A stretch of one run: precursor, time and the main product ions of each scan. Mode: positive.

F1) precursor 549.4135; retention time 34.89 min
{133.086, 26}
{285.267, 58}
{296.332, 29}
{298.338, 80}
{299.346, 41}
{341.338, 38}
{342.345, 31}
{343.320, 87}
{353.225, 22}
{371.220, 24}
{377.236, 26}
{378.302, 27}
{385.348, 30}
{535.461, 31}
{546.342, 25}
{546.503, 100}
{547.351, 62}
{547.494, 33}

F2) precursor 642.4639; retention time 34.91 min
{250.116, 3}
{305.252, 3}
{316.215, 3}
{332.165, 4}
{358.765, 3}
{359.190, 5}
{365.785, 4}
{371.233, 3}
{441.278, 5}
{459.268, 7}
{464.850, 3}
{612.455, 4}
{623.486, 6}
{627.452, 5}
{639.404, 6}
{640.322, 3}
{640.490, 7}
{642.462, 100}

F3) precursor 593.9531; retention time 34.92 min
{97.092, 40}
{130.159, 93}
{253.111, 43}
{287.197, 41}
{307.083, 76}
{323.218, 42}
{327.209, 100}
{347.221, 44}
{385.371, 55}
{425.392, 41}
{430.271, 42}
{469.381, 49}
{479.379, 48}
{507.271, 53}
{579.463, 78}
{591.408, 60}
{591.542, 96}
{592.322, 81}

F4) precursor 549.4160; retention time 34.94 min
{102.123, 20}
{117.091, 27}
{133.093, 77}
{298.349, 100}
{343.319, 98}
{353.216, 31}
{371.223, 26}
{377.215, 47}
{397.247, 35}
{459.268, 27}
{469.371, 23}
{471.318, 23}
{485.357, 26}
{503.317, 41}
{535.465, 36}
{546.507, 45}
{547.355, 59}
{547.482, 71}

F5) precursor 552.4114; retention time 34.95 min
{285.273, 9}
{286.270, 3}
{296.325, 3}
{298.346, 7}
{299.368, 3}
{333.204, 4}
{343.321, 19}
{345.239, 4}
{368.339, 3}
{500.304, 4}
{509.291, 4}
{525.273, 5}
{535.453, 8}
{540.337, 13}
{549.524, 8}
{550.303, 5}
{550.622, 100}
{550.813, 4}

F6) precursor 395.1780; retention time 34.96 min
{262.110, 2}
{282.182, 3}
{296.135, 2}
{297.139, 3}
{313.104, 100}
{314.098, 31}
{315.096, 14}
{362.267, 2}
{363.295, 3}
{366.223, 3}
{368.237, 2}
{369.229, 2}
{377.324, 3}
{378.318, 3}
{378.733, 3}
{393.215, 6}
{393.331, 7}
{395.182, 12}

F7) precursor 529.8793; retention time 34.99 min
{266.169, 12}
{283.183, 18}
{327.197, 26}
{329.173, 14}
{331.171, 21}
{380.333, 12}
{395.213, 13}
{401.307, 12}
{422.920, 12}
{441.320, 13}
{453.123, 13}
{455.320, 12}
{471.303, 21}
{472.321, 13}
{479.266, 16}
{488.499, 13}
{516.787, 12}
{527.532, 100}

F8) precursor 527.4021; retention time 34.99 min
{130.161, 15}
{131.158, 13}
{261.155, 8}
{276.139, 9}
{286.251, 12}
{327.193, 24}
{331.218, 10}
{369.324, 7}
{375.287, 8}
{377.214, 8}
{394.213, 9}
{395.216, 8}
{406.808, 8}
{472.332, 9}
{508.440, 13}
{524.518, 100}
{525.277, 15}
{525.519, 83}

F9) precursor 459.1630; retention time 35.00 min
{93.058, 19}
{95.078, 17}
{124.017, 42}
{125.020, 30}
{130.083, 17}
{136.017, 18}
{139.914, 17}
{270.042, 60}
{288.176, 19}
{345.237, 21}
{347.238, 19}
{388.301, 18}
{401.354, 29}
{402.262, 18}
{451.296, 17}
{456.453, 100}
{457.362, 98}
{459.168, 35}

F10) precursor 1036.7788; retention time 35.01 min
{115.070, 5}
{117.088, 5}
{267.259, 3}
{331.191, 4}
{363.183, 4}
{384.314, 3}
{394.327, 5}
{480.296, 4}
{500.422, 4}
{525.273, 4}
{574.012, 5}
{577.303, 3}
{589.332, 4}
{673.217, 4}
{695.785, 3}
{930.792, 3}
{965.516, 4}
{1036.773, 100}

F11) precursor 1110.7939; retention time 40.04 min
{158.962, 11}
{294.941, 4}
{362.932, 1}
{430.914, 100}
{431.917, 7}
{432.920, 1}
{471.940, 3}
{566.887, 29}
{567.886, 3}
{607.909, 2}
{702.863, 27}
{703.870, 2}
{838.839, 52}
{839.837, 7}
{840.844, 2}
{974.815, 5}
{1110.788, 1}

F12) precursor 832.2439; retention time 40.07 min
{299.059, 49}
{300.061, 17}
{355.069, 100}
{356.075, 76}
{357.065, 58}
{359.030, 20}
{360.014, 14}
{429.083, 12}
{430.097, 11}
{431.090, 12}
{504.106, 17}
{505.112, 29}
{560.865, 11}
{578.138, 16}
{579.116, 16}
{696.838, 19}
{816.214, 15}
{832.241, 34}

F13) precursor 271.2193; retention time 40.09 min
{111.111, 44}
{114.029, 7}
{116.049, 100}
{116.978, 11}
{117.049, 72}
{125.086, 31}
{130.164, 86}
{130.978, 35}
{145.831, 16}
{190.226, 13}
{210.110, 50}
{252.194, 29}

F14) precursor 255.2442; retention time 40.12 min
{97.097, 15}
{105.069, 24}
{107.062, 19}
{109.128, 12}
{113.025, 13}
{118.068, 14}
{129.067, 12}
{130.158, 100}
{137.066, 13}
{246.947, 12}

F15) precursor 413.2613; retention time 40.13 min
{130.010, 8}
{130.084, 8}
{146.043, 14}
{195.244, 5}
{237.794, 7}
{277.846, 3}
{284.160, 15}
{300.917, 14}
{301.171, 14}
{321.300, 14}
{342.142, 14}
{343.926, 4}
{347.298, 3}
{369.006, 8}
{395.991, 5}
{397.448, 6}
{397.824, 5}
{413.262, 100}

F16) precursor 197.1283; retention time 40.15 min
{95.080, 79}
{96.068, 52}
{97.030, 71}
{98.059, 25}
{100.030, 11}
{104.932, 42}
{105.063, 43}
{107.054, 56}
{109.066, 100}
{110.043, 42}
{111.042, 29}
{124.854, 6}
{139.036, 42}
{149.052, 15}
{169.126, 34}

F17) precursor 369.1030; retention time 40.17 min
{101.059, 79}
{110.101, 90}
{136.968, 52}
{217.131, 81}
{254.995, 67}
{274.151, 88}
{297.034, 44}
{311.058, 79}
{329.020, 33}
{329.193, 73}
{342.073, 35}
{349.143, 73}
{367.268, 100}

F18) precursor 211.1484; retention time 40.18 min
{91.052, 27}
{97.025, 10}
{98.056, 61}
{99.062, 7}
{107.079, 14}
{108.075, 15}
{109.091, 12}
{110.072, 9}
{114.092, 8}
{115.054, 100}
{115.963, 8}
{120.072, 8}
{125.070, 19}
{138.118, 7}
{141.062, 18}
{155.113, 11}
{168.065, 7}
{183.143, 10}

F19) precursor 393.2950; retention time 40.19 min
{112.086, 10}
{122.068, 8}
{123.940, 11}
{150.021, 9}
{269.224, 12}
{277.181, 12}
{280.214, 8}
{289.044, 6}
{292.024, 10}
{327.110, 10}
{338.275, 6}
{354.056, 10}
{357.268, 8}
{358.265, 8}
{376.280, 8}
{380.273, 7}
{391.335, 7}
{393.291, 100}

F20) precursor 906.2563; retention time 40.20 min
{283.013, 31}
{285.011, 42}
{286.000, 26}
{299.050, 89}
{300.065, 47}
{301.064, 48}
{352.913, 49}
{355.073, 38}
{357.070, 58}
{359.035, 38}
{362.027, 35}
{429.091, 100}
{430.081, 81}
{488.854, 25}
{498.993, 41}
{506.143, 25}
{561.863, 46}
{698.904, 25}

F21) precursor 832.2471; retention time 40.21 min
{266.999, 16}
{285.002, 36}
{299.064, 100}
{300.058, 51}
{344.976, 21}
{345.978, 17}
{352.897, 50}
{355.070, 85}
{356.078, 65}
{357.063, 51}
{358.075, 17}
{369.103, 14}
{430.912, 36}
{503.102, 46}
{504.102, 20}
{577.105, 32}
{696.873, 20}
{832.242, 33}

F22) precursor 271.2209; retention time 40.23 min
{107.086, 10}
{116.070, 20}
{118.075, 16}
{130.154, 100}
{131.168, 26}
{141.874, 4}
{142.070, 12}
{254.140, 3}

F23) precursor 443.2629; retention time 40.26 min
{245.122, 31}
{268.883, 26}
{269.095, 43}
{283.934, 31}
{286.953, 26}
{290.122, 55}
{290.944, 43}
{292.055, 28}
{308.139, 33}
{311.243, 38}
{317.209, 43}
{327.166, 54}
{372.258, 34}
{381.084, 39}
{399.105, 100}
{403.154, 47}
{410.256, 28}
{441.292, 35}

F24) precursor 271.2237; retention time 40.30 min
{64.972, 8}
{96.080, 20}
{97.026, 8}
{109.028, 18}
{111.076, 27}
{117.047, 13}
{119.018, 11}
{130.087, 8}
{130.162, 100}
{131.000, 4}
{131.158, 13}
{137.943, 6}
{211.149, 31}

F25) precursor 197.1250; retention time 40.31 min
{91.044, 25}
{97.026, 100}
{98.051, 44}
{99.040, 21}
{100.050, 28}
{102.909, 6}
{103.051, 43}
{105.046, 15}
{107.052, 46}
{110.033, 27}
{111.085, 32}
{129.039, 9}
{153.056, 25}
{154.069, 33}
{169.160, 28}
{197.125, 68}

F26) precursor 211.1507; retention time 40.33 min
{86.086, 9}
{96.042, 11}
{97.070, 22}
{98.057, 97}
{105.065, 11}
{107.083, 22}
{108.010, 11}
{109.077, 16}
{113.054, 10}
{114.089, 21}
{115.055, 100}
{124.109, 13}
{128.084, 10}
{133.055, 10}
{139.080, 15}
{140.054, 22}
{144.054, 10}
{154.067, 10}

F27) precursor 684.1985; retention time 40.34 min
{285.007, 12}
{295.109, 4}
{299.063, 7}
{313.104, 5}
{342.998, 7}
{355.070, 28}
{356.059, 10}
{357.063, 7}
{359.030, 22}
{360.048, 5}
{418.997, 10}
{420.995, 4}
{429.089, 100}
{430.090, 46}
{431.086, 26}
{432.094, 9}
{445.122, 4}
{684.206, 47}

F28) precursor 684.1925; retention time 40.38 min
{266.999, 6}
{281.061, 9}
{285.007, 12}
{299.064, 19}
{341.014, 8}
{342.994, 8}
{355.067, 37}
{356.071, 19}
{357.071, 7}
{359.024, 27}
{360.030, 13}
{361.008, 8}
{418.995, 6}
{429.092, 100}
{430.089, 59}
{431.089, 19}
{432.108, 7}
{684.202, 55}

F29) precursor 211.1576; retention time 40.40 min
{91.049, 29}
{95.079, 8}
{98.057, 69}
{99.060, 9}
{103.048, 6}
{107.084, 7}
{109.087, 8}
{110.055, 10}
{111.080, 13}
{114.092, 20}
{115.055, 100}
{116.065, 10}
{125.097, 8}
{126.040, 10}
{127.079, 8}
{138.126, 17}
{140.047, 21}
{144.062, 7}

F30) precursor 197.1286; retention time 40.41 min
{91.047, 20}
{93.065, 36}
{97.027, 30}
{97.074, 16}
{98.056, 100}
{100.069, 16}
{103.053, 16}
{107.048, 25}
{108.048, 16}
{109.063, 15}
{109.920, 10}
{115.076, 17}
{117.065, 38}
{120.044, 10}
{122.071, 33}
{123.096, 23}
{124.112, 39}
{154.064, 10}

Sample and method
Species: Bacteria (unidentified marine isolate)
Instrument: micrOTOF-Q II
This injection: medium: A1 liquid medium; setting: cnidarian-associated; material: bacterial culture extract; method: C18 reverse phase, ESI positive, micrOTOF-Q II; extract: ethyl acetate; insecticidal activity class: C
Title: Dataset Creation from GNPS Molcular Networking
